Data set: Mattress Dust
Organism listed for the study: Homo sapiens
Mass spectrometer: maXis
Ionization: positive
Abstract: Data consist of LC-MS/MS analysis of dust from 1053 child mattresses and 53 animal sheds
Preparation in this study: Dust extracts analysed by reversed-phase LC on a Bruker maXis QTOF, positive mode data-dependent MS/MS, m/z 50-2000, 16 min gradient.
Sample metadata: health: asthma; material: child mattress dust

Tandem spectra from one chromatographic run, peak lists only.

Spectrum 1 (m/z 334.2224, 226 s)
139.050 (101), 215.128 (999), 216.132 (171), 226.175 (51), 231.051 (50), 334.222 (56)

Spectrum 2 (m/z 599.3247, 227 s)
599.324 (999)

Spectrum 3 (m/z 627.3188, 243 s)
569.314 (137), 570.318 (35), 627.321 (999)

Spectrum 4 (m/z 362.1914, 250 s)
133.089 (515), 245.066 (446), 362.188 (999)

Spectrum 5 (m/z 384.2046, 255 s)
381.695 (99), 384.203 (999)

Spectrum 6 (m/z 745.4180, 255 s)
133.089 (51), 745.417 (999)

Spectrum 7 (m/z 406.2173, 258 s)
168.079 (64), 177.115 (109), 403.714 (70), 404.214 (68), 406.216 (999)

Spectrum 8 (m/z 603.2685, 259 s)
209.050 (37), 227.060 (419), 228.065 (43), 245.070 (530), 246.074 (55), 263.081 (347), 415.164 (999), 416.169 (259), 417.169 (54), 433.176 (45)

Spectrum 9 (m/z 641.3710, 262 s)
638.330 (37), 641.370 (999)

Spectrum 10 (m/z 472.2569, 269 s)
133.086 (37), 144.076 (51), 177.111 (60), 221.138 (50), 447.725 (31), 469.247 (57), 469.754 (62), 470.238 (30), 470.754 (29), 472.257 (999)

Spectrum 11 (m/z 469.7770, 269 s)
133.085 (746), 144.075 (999), 166.091 (646), 177.112 (429), 221.139 (592), 249.107 (362), 468.217 (323)

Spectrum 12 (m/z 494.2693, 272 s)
133.084 (52), 144.074 (78), 491.260 (85), 491.763 (74), 492.257 (61), 494.269 (999)

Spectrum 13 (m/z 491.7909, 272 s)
102.064 (516), 133.085 (534), 144.074 (977), 166.089 (382), 177.113 (999), 188.097 (491)

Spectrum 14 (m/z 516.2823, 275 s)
122.059 (26), 133.085 (50), 144.079 (23), 166.093 (26), 177.111 (68), 513.276 (53), 513.777 (26), 514.286 (45), 516.282 (999)

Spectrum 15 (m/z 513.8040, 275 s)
133.084 (758), 144.077 (718), 177.112 (999), 188.105 (334), 221.137 (337), 233.063 (357), 419.227 (312), 464.259 (334), 491.291 (312), 512.257 (446)

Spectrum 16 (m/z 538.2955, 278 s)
133.086 (46), 144.076 (42), 177.111 (76), 221.144 (32), 233.068 (28), 535.790 (39), 538.296 (999)

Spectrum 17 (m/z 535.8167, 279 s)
122.064 (372), 133.087 (475), 144.075 (999), 525.283 (442)

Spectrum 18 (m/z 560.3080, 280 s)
133.084 (51), 144.074 (45), 166.089 (55), 177.112 (43), 557.304 (72), 557.810 (41), 560.308 (999)

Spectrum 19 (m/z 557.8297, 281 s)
102.068 (610), 133.084 (999), 144.077 (703), 166.089 (299), 177.111 (768), 277.096 (361)

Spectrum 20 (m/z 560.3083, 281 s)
133.084 (63), 144.074 (97), 166.086 (46), 177.110 (49), 221.136 (33), 557.299 (44), 557.797 (35), 560.307 (999)

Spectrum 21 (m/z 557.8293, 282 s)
133.083 (644), 144.076 (999), 177.114 (749), 188.103 (733)

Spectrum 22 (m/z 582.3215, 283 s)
133.085 (62), 144.076 (49), 166.091 (28), 177.112 (33), 579.321 (45), 579.816 (50), 580.319 (29), 582.323 (999)

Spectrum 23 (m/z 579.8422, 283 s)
133.085 (800), 144.076 (999), 166.089 (418), 177.109 (485), 178.111 (306), 221.143 (348)

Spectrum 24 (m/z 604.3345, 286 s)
133.081 (116), 144.075 (70), 166.089 (62), 177.111 (87), 188.103 (65), 463.252 (65), 601.823 (73), 604.335 (999)

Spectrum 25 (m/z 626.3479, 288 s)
133.083 (43), 144.076 (79), 177.112 (51), 623.337 (42), 623.846 (91), 624.378 (46), 626.347 (999)

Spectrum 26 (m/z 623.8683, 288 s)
133.085 (574), 144.075 (999), 177.112 (600), 210.117 (500)

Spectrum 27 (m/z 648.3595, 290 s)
133.084 (57), 144.075 (57), 166.087 (83), 177.112 (47), 648.361 (999)

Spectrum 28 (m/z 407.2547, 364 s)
95.057 (40), 101.057 (35), 107.086 (31), 111.041 (48), 121.039 (213), 139.050 (999), 140.054 (93), 141.129 (34), 389.248 (31), 407.253 (212)

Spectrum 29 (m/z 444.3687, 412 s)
99.043 (105), 109.101 (115), 133.101 (78), 149.133 (87), 245.226 (110), 263.234 (139), 307.264 (999), 308.266 (252), 325.273 (142), 444.367 (415)

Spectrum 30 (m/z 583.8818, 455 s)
133.085 (999), 166.090 (269), 177.112 (799), 188.101 (271), 375.202 (253)

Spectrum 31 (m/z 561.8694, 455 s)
133.084 (999), 144.077 (459), 155.099 (272), 166.087 (407), 177.112 (603), 188.102 (331), 221.136 (313), 419.223 (385)

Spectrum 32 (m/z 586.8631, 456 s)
133.091 (137), 144.075 (134), 586.863 (999)

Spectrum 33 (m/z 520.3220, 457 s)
102.067 (47), 117.092 (40), 133.084 (138), 144.077 (61), 166.087 (52), 177.109 (97), 184.075 (75), 517.311 (68), 517.817 (62), 520.322 (999)

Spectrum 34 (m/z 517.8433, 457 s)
124.081 (270), 133.086 (999), 144.075 (436), 155.102 (421), 177.111 (677), 184.072 (318), 222.146 (385), 375.196 (351)

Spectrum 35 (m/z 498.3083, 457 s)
133.082 (112), 144.075 (71), 166.087 (35), 177.114 (51), 178.117 (50), 289.159 (47), 495.805 (80), 496.299 (45), 498.307 (999)

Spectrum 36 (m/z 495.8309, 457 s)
133.084 (728), 134.090 (201), 144.076 (208), 177.111 (999), 188.103 (324), 221.133 (309), 233.069 (319), 277.089 (267), 371.087 (263), 375.197 (216)

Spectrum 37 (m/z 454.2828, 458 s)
133.084 (68), 375.189 (49), 451.782 (48), 454.282 (999)

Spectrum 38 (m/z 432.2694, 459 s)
144.076 (115), 351.126 (145), 367.149 (98), 369.143 (135), 405.171 (89), 423.168 (91), 429.256 (104), 429.753 (97), 430.263 (97), 432.269 (999)

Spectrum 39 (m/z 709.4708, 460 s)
709.386 (10), 709.470 (999)

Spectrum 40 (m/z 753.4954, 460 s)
753.496 (999)

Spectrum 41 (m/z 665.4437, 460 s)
177.107 (7), 178.119 (7), 291.161 (7), 309.174 (7), 665.443 (999)

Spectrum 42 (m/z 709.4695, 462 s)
709.469 (999)

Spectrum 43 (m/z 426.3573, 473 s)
105.067 (52), 106.076 (47), 307.263 (999), 308.268 (212), 426.361 (168)

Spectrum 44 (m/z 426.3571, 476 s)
307.263 (999), 308.270 (166), 322.310 (935), 323.311 (169), 426.354 (241)

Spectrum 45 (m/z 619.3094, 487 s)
499.363 (44), 500.366 (17), 617.367 (33), 619.310 (999)

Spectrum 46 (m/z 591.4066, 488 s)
133.087 (98), 177.111 (43), 213.226 (67), 327.202 (44), 495.388 (115), 589.318 (53), 591.409 (999)

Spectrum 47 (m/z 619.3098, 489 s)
177.116 (16), 499.361 (79), 500.362 (32), 539.353 (22), 617.371 (100), 619.309 (999)

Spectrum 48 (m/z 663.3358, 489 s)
133.087 (10), 543.386 (43), 544.393 (22), 561.389 (21), 563.394 (13), 583.378 (11), 661.394 (89), 663.336 (999)

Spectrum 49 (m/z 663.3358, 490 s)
133.088 (9), 177.111 (13), 543.386 (50), 544.393 (21), 563.399 (9), 661.394 (36), 663.336 (999)

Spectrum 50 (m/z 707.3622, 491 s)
587.412 (28), 588.419 (15), 605.426 (36), 606.424 (24), 607.436 (43), 705.417 (41), 707.360 (999)

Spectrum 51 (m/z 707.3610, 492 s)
177.118 (18), 587.407 (50), 588.412 (14), 605.425 (23), 606.420 (31), 607.430 (24), 705.413 (23), 707.361 (999)

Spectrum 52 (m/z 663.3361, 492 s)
133.084 (44), 177.112 (20), 543.385 (48), 561.407 (21), 563.407 (29), 622.396 (21), 661.395 (49), 663.335 (999)

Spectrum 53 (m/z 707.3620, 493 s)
177.112 (20), 587.406 (20), 588.417 (19), 605.434 (25), 606.422 (31), 607.428 (52), 705.412 (16), 707.362 (999)

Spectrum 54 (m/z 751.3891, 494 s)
133.084 (20), 631.441 (26), 649.447 (35), 650.445 (35), 651.448 (61), 749.447 (27), 751.387 (999)

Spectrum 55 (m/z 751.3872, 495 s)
631.438 (39), 650.452 (65), 751.389 (999)

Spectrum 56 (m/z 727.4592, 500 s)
133.083 (38), 727.461 (999)

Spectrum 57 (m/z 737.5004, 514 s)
133.084 (18), 737.500 (999)

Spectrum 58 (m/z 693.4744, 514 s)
693.474 (999)

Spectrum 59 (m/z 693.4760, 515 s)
133.088 (7), 693.474 (999)

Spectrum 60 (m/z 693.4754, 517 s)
693.475 (999)

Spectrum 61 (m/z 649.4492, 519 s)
133.085 (59), 649.449 (999)

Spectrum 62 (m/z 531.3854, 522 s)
473.345 (40), 529.356 (38), 531.382 (999)

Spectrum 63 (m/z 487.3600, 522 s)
429.321 (52), 487.360 (999)

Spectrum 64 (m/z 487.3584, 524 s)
429.321 (162), 487.359 (999)

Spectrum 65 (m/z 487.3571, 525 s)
429.314 (56), 485.348 (36), 487.359 (999)

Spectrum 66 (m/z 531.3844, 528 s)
296.331 (122), 531.386 (999)

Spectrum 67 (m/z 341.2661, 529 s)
298.345 (227), 341.266 (999)

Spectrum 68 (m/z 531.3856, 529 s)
296.334 (61), 531.387 (999)

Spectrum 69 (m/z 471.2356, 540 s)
142.937 (162), 283.261 (52), 391.285 (64), 471.236 (999)

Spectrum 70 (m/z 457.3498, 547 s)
337.312 (109), 338.315 (44), 339.323 (388), 340.330 (84), 457.350 (999)

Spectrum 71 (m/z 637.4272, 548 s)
127.037 (34), 155.066 (32), 199.091 (25), 243.121 (28), 259.115 (23), 331.176 (41), 347.167 (18), 581.372 (19), 635.409 (25), 637.426 (999)

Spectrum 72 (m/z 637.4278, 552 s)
243.118 (50), 637.426 (999)

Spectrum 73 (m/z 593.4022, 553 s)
127.036 (52), 142.060 (45), 155.069 (40), 156.075 (47), 171.062 (72), 186.085 (42), 199.093 (49), 215.089 (54), 287.147 (40), 593.400 (999)

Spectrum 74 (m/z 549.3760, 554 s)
111.039 (38), 127.036 (51), 155.068 (77), 171.061 (106), 215.091 (40), 232.090 (32), 243.123 (51), 259.112 (29), 493.311 (30), 549.377 (999)

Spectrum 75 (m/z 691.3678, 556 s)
571.423 (43), 572.421 (28), 691.367 (999)

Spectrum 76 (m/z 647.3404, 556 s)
527.394 (75), 528.401 (25), 567.387 (19), 647.341 (999)

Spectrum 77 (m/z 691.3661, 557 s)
571.420 (26), 691.367 (999)

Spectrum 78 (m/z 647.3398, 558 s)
527.394 (78), 647.340 (999)

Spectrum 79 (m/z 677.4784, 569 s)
283.261 (72), 677.478 (999)

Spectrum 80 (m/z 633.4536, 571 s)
633.454 (999), 633.877 (21)

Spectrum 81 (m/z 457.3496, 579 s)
339.325 (224), 340.329 (81), 457.350 (999)

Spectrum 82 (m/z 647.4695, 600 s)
133.084 (18), 647.469 (999)

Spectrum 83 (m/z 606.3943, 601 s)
133.086 (32), 144.076 (54), 166.087 (47), 177.111 (43), 333.182 (31), 421.234 (32), 603.443 (999), 604.448 (735), 606.395 (580)

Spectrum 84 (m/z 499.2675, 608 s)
142.938 (194), 419.308 (39), 499.267 (999)

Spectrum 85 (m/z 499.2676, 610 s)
142.939 (185), 419.306 (38), 499.267 (999)

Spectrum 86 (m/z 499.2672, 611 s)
142.937 (192), 496.334 (75), 496.828 (94), 497.352 (46), 499.265 (999)

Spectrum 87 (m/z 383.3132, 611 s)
214.252 (174), 338.381 (35), 368.388 (88), 383.314 (999)

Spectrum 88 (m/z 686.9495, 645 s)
133.086 (93), 144.078 (55), 166.087 (58), 177.115 (71), 188.104 (59), 221.134 (55), 243.114 (52), 686.950 (999)

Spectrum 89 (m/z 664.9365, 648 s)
144.075 (212), 166.090 (59), 177.113 (80), 378.220 (60), 664.940 (999)

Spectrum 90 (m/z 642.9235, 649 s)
133.081 (73), 144.078 (72), 177.111 (112), 188.102 (90), 642.924 (999)

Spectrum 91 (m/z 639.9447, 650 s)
122.061 (473), 133.084 (710), 144.076 (713), 166.089 (736), 177.111 (999), 188.101 (485), 221.137 (459), 377.213 (641), 421.246 (401), 613.333 (439)

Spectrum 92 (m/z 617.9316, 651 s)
133.085 (999), 144.075 (912), 166.089 (363), 177.111 (484), 188.104 (344), 377.210 (351), 419.235 (264), 421.237 (260), 613.339 (308), 615.444 (602)

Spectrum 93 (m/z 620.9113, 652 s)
133.084 (46), 144.076 (111), 177.111 (69), 377.215 (52), 523.272 (63), 613.336 (46), 620.909 (999)

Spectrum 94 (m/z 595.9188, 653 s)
133.084 (999), 144.077 (769), 155.098 (457), 166.091 (575), 177.112 (878), 221.139 (593), 333.191 (333)

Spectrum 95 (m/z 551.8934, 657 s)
133.086 (999), 144.075 (624), 166.089 (384), 177.110 (679), 188.101 (274), 221.141 (377), 377.207 (336)

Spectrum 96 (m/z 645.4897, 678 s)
645.490 (999)
